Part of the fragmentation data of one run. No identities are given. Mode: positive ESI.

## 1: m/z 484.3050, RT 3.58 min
55.0147 9
57.0292 8
69.0266 21
81.0261 16
91.0076 10
95.0400 14
97.0542 10
109.0558 12
121.0506 11
135.0667 16
137.0821 10
149.0809 12
157.0462 10
163.0954 10
172.0233 100
173.0293 17
174.0396 46
186.0395 10
188.0564 16
191.1231 9
212.0493 7
218.0269 25
240.0818 7
241.0892 8
242.0979 8
378.2307 18
379.2408 8
424.2315 11

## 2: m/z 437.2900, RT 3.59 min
55.0143 6
56.9932 100
57.0302 15
67.0122 6
69.0256 10
73.0205 6
79.0074 4
81.0242 5
93.0256 5
107.0386 6
109.0518 25
119.0380 5
123.0666 5
125.0450 5
137.0442 31
138.0521 5
171.0643 5
173.0429 5
179.0898 7
209.0983 12
249.1296 5
273.1346 4
289.1635 18
290.1664 5
363.2002 5

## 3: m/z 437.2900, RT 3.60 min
55.0149 5
56.9940 100
57.0303 12
57.9963 7
69.0278 8
73.0240 9
79.0106 5
83.0037 6
93.0223 8
95.0382 11
105.0176 7
109.0525 27
110.0550 5
111.0355 5
121.0502 7
125.0486 5
137.0450 41
138.0452 7
141.0390 11
155.0544 14
203.0908 5
209.0998 21
210.1073 5
219.0787 5
277.1265 9
289.1636 31
290.1679 10
363.2087 5

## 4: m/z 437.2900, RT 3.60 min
57.0096 100
57.0455 37
67.0257 11
69.0407 9
73.0329 17
81.0357 17
93.0289 8
95.0460 20
97.0259 8
99.0384 12
107.0406 17
109.0556 37
113.0137 8
113.0455 6
125.0047 6
125.0444 9
137.0386 34
141.0322 10
161.0256 6
180.0387 11
207.0469 9
208.0569 7
209.0656 24
210.0665 9
220.0067 6
289.0924 33
290.0923 13
345.1018 7

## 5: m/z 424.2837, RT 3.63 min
55.0159 23
57.0306 27
67.0124 16
69.0266 89
79.0120 13
81.0244 49
83.0442 14
89.0120 16
93.0247 16
95.0386 48
97.0534 43
105.0238 17
107.0370 26
109.0536 23
117.0196 19
119.0361 31
121.0536 31
123.0646 20
143.0327 33
145.0509 15
149.0806 23
151.0561 13
172.0246 29
174.0370 100
191.1217 22
218.0249 22
378.2314 23
379.2295 24

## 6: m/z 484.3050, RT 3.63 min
55.0140 17
57.0293 17
69.0270 49
81.0253 27
83.0384 16
95.0383 58
109.0516 32
119.0353 23
121.0519 22
123.0654 19
135.0668 22
137.0834 18
143.0359 20
145.0454 18
149.0778 55
157.0489 21
163.0938 33
172.0189 33
174.0371 100
176.0524 45
191.1246 36
199.0933 15
205.1401 15
218.0275 23
220.0399 51
222.0638 16
378.2272 48
379.2285 20

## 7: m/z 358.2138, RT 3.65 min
54.9777 6
55.0138 17
58.0236 4
67.0117 11
69.0260 10
79.0095 23
81.0244 22
91.0072 12
93.0233 46
95.0388 6
100.0638 100
101.0664 6
107.0375 31
108.0409 4
109.0507 6
121.0109 7
121.0519 16
146.0669 4
149.0811 4
247.0955 4

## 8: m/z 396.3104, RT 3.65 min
55.0139 100
57.0294 20
58.0238 15
67.0117 14
68.9896 11
69.0270 56
76.0311 15
79.0073 9
81.0247 18
83.0387 35
93.0226 10
95.0364 23
97.0170 11
97.0529 22
105.0239 7
107.0356 17
109.0138 8
109.0518 34
119.0368 10
121.0508 8
131.0325 8
133.0497 10
145.0490 10
167.0918 12
168.0963 7
169.0461 8
171.0645 8
212.1082 9

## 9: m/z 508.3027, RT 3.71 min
56.9920 8
57.0315 14
70.0256 7
71.0427 9
81.0246 5
85.0584 5
97.0248 4
104.0585 7
107.0349 6
109.0538 6
110.0477 7
121.0502 7
124.9504 5
125.0489 5
128.0302 6
158.0486 7
159.0644 4
184.0221 8
200.0369 4
369.1552 5
388.2070 10
448.2358 100
449.2405 21
450.2365 9

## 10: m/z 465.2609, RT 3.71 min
55.0138 28
69.0304 51
81.0267 80
93.0220 100
94.9776 33
109.0528 60
123.0681 28
133.0515 82
146.9938 33
154.0701 45
154.9898 26
168.0393 27
172.0664 37
183.0628 57
187.0541 48
187.0917 26
199.0213 57
201.1228 30
211.0424 32
211.0885 62
233.1181 39
267.0875 28
276.1786 39
281.0665 28
297.1599 26
401.1402 50
405.1880 40
407.2002 63

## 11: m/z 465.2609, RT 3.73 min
57.0294 37
69.0261 100
72.0429 25
79.0077 67
82.9629 37
85.0171 35
86.0523 17
95.0408 43
98.9975 22
105.0218 34
107.0416 17
121.0162 21
123.0704 24
131.0366 17
140.0321 31
184.0253 21
184.0685 31
213.1118 36
219.0598 21
229.1022 21
239.1221 18
241.1011 29
261.0357 23
267.0884 30
312.1092 23
361.1982 32
405.1874 35
407.8825 48

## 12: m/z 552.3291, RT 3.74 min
402.2730 13
446.2666 12
447.2606 4
448.2754 6
492.3074 100
493.3065 34
494.3124 4
552.3286 96

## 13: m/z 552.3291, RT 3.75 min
402.2796 11
446.2645 15
447.2652 7
448.2672 5
492.3061 100
493.3138 25
494.3089 6
552.3301 99

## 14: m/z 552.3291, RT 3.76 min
402.2257 9
446.2171 19
492.2656 100
493.2686 25
494.2730 4

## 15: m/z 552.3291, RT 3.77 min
211.0908 9
223.0900 5
402.2241 15
432.2116 5
446.2210 18
447.2140 5
492.2668 100
493.2696 37
494.2751 8

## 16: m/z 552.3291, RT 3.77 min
402.2311 10
403.2475 5
446.2142 17
447.2425 7
492.2662 100
493.2709 26
494.2646 12

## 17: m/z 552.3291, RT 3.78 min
93.0207 4
102.0756 8
105.0188 9
142.9991 5
165.0317 6
179.0218 6
220.0463 8
340.1609 4
342.2890 4
402.2294 6
403.2271 6
446.2125 30
447.2282 15
463.2520 6
492.2654 100
493.2657 39

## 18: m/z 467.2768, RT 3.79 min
56.0080 28
69.0315 32
82.9681 42
91.0052 15
109.0504 25
125.0427 23
137.0854 14
144.0384 17
148.0301 34
149.0342 35
162.0295 13
166.1181 33
177.0577 22
181.0389 17
190.0022 18
192.0574 15
203.1197 18
206.1466 20
217.9981 24
218.0211 21
220.0440 15
242.1053 24
249.0733 28
258.0590 23
400.1682 22
407.2072 100
408.2018 39
409.2223 15

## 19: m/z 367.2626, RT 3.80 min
55.0146 52
69.0290 28
81.0238 54
82.0270 21
83.0400 26
91.0062 19
93.0216 24
95.0372 100
97.0560 21
105.0212 43
107.0367 56
109.0524 66
117.0169 29
119.0343 30
121.0521 37
123.0659 29
129.0178 28
131.0339 35
134.9926 21
143.0326 23
145.0482 49
157.0466 32
159.0683 29
161.0079 42
169.0441 19
171.0644 34
175.0242 19
183.0590 32

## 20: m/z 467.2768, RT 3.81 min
57.0284 29
69.0280 100
81.0235 62
85.0229 37
95.0390 31
97.0553 36
107.0329 32
111.0673 43
119.0341 55
120.0354 24
122.0507 22
123.0674 25
135.0635 32
168.0670 22
173.0371 35
185.0863 30
186.0370 24
190.0358 32
197.0739 26
214.0420 30
219.0552 44
265.1018 39
337.1955 32
394.2179 50
407.2070 43
408.2101 25
424.2306 25
452.2986 27

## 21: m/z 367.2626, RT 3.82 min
55.0307 43
67.0270 32
69.0030 42
69.0415 67
79.0210 38
81.0355 98
85.0271 36
91.0161 67
93.0303 63
95.0480 62
105.0267 47
107.0403 81
109.0575 76
119.0361 100
121.0511 46
123.0649 34
129.0150 33
131.0307 65
143.0274 54
145.0402 29
157.0383 51
159.0570 32
160.9906 33
171.0101 41
182.0322 30
193.0140 43
223.0521 33
358.7862 38

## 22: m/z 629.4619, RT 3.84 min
70.0233 92
86.9974 13
95.0343 12
112.0379 60
121.0505 14
131.0289 14
133.0497 21
151.0657 15
163.0930 22
184.0229 12
218.0819 12
240.0855 15
269.1150 14
309.1209 12
364.2085 22
366.2270 20
435.2953 26
436.2668 20
460.2883 43
461.2910 13
477.3164 49
523.3486 44
524.3548 27
537.3362 100
538.3427 46
544.2779 14
583.3823 27
584.3820 33

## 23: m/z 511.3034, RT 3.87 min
55.0146 23
69.0251 17
71.0034 12
81.0240 61
82.9635 22
83.0385 18
95.0374 72
97.0559 13
105.0207 100
106.0223 15
119.0326 86
123.0641 15
131.0325 48
133.0462 20
137.0815 42
147.0260 13
159.0624 25
171.0283 20
175.0562 20
187.0548 22
189.0712 19
205.1392 16
339.2122 23
361.1992 47
362.2077 30
405.1944 68
406.1930 31
437.2282 33

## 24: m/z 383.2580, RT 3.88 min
57.0282 30
67.0107 22
69.0256 59
81.0238 100
83.0395 50
93.0199 27
95.0384 90
97.0547 22
105.0195 24
107.0353 30
109.0517 83
117.0174 38
121.0510 27
123.0644 44
129.0192 21
133.0496 34
135.0659 31
137.0816 23
149.0084 27
155.0341 21
166.0261 21
173.0383 19
176.9997 44
183.0597 30
185.0776 21
199.0582 36
213.0382 20
227.0488 26

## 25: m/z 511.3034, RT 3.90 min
69.0251 66
81.0233 40
82.9652 61
83.0402 28
95.0360 57
104.0594 17
105.0212 90
106.0229 45
119.0384 80
124.9488 26
131.0340 54
135.0672 26
137.0841 82
149.0762 26
151.0916 24
161.0814 22
173.0480 23
173.0807 17
185.0784 21
187.0979 16
201.1152 16
361.1996 100
362.2114 40
405.1837 56
406.1916 16
421.2379 23
437.2076 28
438.2182 30

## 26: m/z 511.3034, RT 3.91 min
82.9674 53
83.9660 27
89.0121 26
96.0432 33
104.0591 22
105.0214 79
109.0538 36
111.0667 32
123.0650 22
131.0345 34
145.0462 64
146.0506 30
158.0471 21
163.0925 22
171.0663 36
175.0948 28
184.0149 29
201.0794 31
205.0367 21
225.8496 27
240.0694 34
257.0757 27
361.2019 56
362.1931 47
378.2290 33
405.1906 100
419.2315 29
451.2235 26

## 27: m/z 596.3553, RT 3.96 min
57.0306 6
73.0274 11
85.0990 7
89.0580 15
120.0533 6
157.0967 5
227.0466 5
375.1948 5
402.8415 5
418.2693 5
419.2858 5
446.2992 6
479.3138 53
480.3193 25
481.3230 5
490.2904 16
491.2930 9
503.2960 9
506.3265 100
507.3276 36
508.3248 6
518.3199 12
519.3299 24
536.3309 87
537.3355 32
538.3388 11
540.5430 7
596.3548 76

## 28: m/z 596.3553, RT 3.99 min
400.2557 20
446.3034 6
447.2978 5
460.2793 21
461.2814 7
506.3222 100
507.3249 40
508.3180 7

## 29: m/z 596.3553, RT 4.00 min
400.2158 23
401.2162 4
446.2570 13
460.2394 22
461.2446 10
506.2834 100
507.2830 34
508.2962 6

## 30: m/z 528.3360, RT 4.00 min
67.0111 43
69.0289 65
73.0215 25
81.0269 100
95.0399 97
102.0839 23
105.0212 33
107.0389 20
109.0532 51
121.0505 50
123.0663 57
135.0655 28
135.9891 21
137.0826 37
147.0641 25
159.0278 20
159.0638 29
163.0923 70
169.0457 28
175.0955 20
199.0550 20
227.0695 21
230.0623 30
256.0750 21
258.0915 32
337.1993 25
394.2175 33
394.2369 31

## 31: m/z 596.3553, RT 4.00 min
71.0843 5
400.2604 27
401.2617 8
446.3033 11
460.2779 16
461.2837 8
506.3256 100
507.3268 33
508.3304 5

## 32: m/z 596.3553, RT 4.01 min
400.2618 11
446.3141 6
460.2837 19
461.2816 6
506.3250 100
507.3261 29
508.3285 5
550.3126 4
596.3514 5

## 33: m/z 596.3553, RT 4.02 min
400.2638 15
401.2661 5
446.3014 6
460.2840 15
461.2863 6
506.3277 100
507.3301 31
508.3392 4
596.3535 5

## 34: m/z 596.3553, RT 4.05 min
400.2591 21
401.2630 6
419.2727 4
446.3035 10
460.2863 17
461.2859 7
506.3261 100
507.3274 27
508.3351 6
596.3503 6

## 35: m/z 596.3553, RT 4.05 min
83.0084 6
134.0565 5
400.2625 25
401.2668 8
446.3026 5
460.2825 17
461.2838 6
462.2861 5
490.2853 5
506.3249 100
506.3847 5
507.3284 32
508.3288 7
596.3499 13

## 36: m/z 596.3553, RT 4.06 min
400.2590 21
401.2611 9
446.2984 8
460.2824 20
461.2848 5
506.3241 100
507.3300 43
550.3055 5
596.3561 12

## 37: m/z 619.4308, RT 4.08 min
69.0687 34
86.0944 24
91.0522 23
95.0851 41
105.0664 15
109.0997 22
119.0851 39
121.0988 16
191.1800 42
192.1800 19
218.0807 46
220.0964 29
231.2161 16
232.0947 27
234.1075 17
246.1071 19
260.1246 29
267.2097 21
270.1017 18
274.1477 26
284.2473 19
286.1613 15
300.1571 26
422.2756 100
423.2685 63
424.2773 30
452.3142 19
515.3481 30

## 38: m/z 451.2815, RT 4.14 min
55.0144 23
61.0428 43
69.0283 39
80.9873 16
81.0252 42
85.0194 20
85.0580 35
93.0289 14
95.0057 17
95.0387 23
98.9352 12
110.0536 20
114.0044 18
115.0264 18
119.0376 22
120.0431 12
135.0730 13
158.0515 15
161.0841 21
165.0271 38
169.0545 20
201.0788 13
226.0723 13
231.0835 18
247.0915 11
379.2227 13
391.2106 100
392.2130 29

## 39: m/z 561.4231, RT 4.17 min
59.0470 40
84.0905 44
93.0678 45
95.0867 90
102.1285 43
107.0842 45
109.1019 55
122.0597 43
125.1353 41
149.0950 46
149.1312 38
160.0749 41
162.0881 91
163.1466 42
171.1131 39
175.1494 43
178.0829 44
191.1808 100
199.1080 44
204.1058 86
218.1150 67
219.1153 74
246.1463 41
282.2812 40
286.1766 53
364.2748 44
456.3408 46
457.3394 61

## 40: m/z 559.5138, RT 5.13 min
102.1237 6
150.1200 8
278.2976 7
279.2837 1
308.1772 2
393.1743 5
457.2723 1
513.3678 3
515.3139 1
524.5095 1
559.5148 100

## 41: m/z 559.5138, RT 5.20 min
87.0437 8
97.0995 3
103.0413 1
118.0813 5
121.9875 4
133.0857 7
158.0700 3
195.1086 8
280.2664 7
289.1774 1
302.1558 2
348.3346 3
431.0883 5
441.3102 3
468.4275 3
515.3132 1
515.3505 1
516.3173 4
541.4910 1
556.9356 2
559.5137 100

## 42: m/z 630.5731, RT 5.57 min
59.0507 3
67.0534 17
73.0310 6
73.0631 7
89.0559 12
95.0819 5
102.1236 22
132.1011 2
133.0808 7
195.0886 22
201.1663 4
264.2706 10
265.2777 5
266.1909 5
278.2811 7
331.3334 2
334.3626 3
530.5558 13
585.5125 5
587.4180 2
615.5115 2
630.5780 100

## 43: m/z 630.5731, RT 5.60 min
59.0469 10
71.0829 5
86.0983 14
87.0407 6
89.0621 2
90.9780 5
96.0813 11
97.1033 6
102.1243 6
132.1048 13
154.0839 6
200.1032 5
219.0807 9
299.0693 10
363.1510 7
509.4565 7
543.3406 2
560.4836 4
585.5225 8
589.3632 5
610.0768 2
630.5767 100

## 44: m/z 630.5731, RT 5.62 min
57.0688 19
99.0836 18
134.9948 3
154.0833 5
158.9665 15
163.0680 13
178.0153 4
183.1174 5
192.9488 20
193.0193 15
205.1431 27
216.1690 7
226.2583 12
283.2824 6
438.0909 13
585.5220 22
630.5750 100

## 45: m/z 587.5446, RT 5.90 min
59.0487 62
64.9774 27
162.1111 44
250.2461 49
263.8248 5
264.2664 27
266.2923 5
278.2897 17
282.2701 14
291.2376 8
296.2924 17
498.3790 8
543.3149 18
569.6595 6
587.5406 100

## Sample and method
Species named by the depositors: Marine sponges, algae and tunicates
Study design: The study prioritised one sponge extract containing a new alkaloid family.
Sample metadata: method: UPLC-QTOF MS/MS, Agilent 6545; extract: n-BuOH partition of EtOH extract; material: marine sponge n-BuOH extract
Data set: Marine Specimens Lab
Accession: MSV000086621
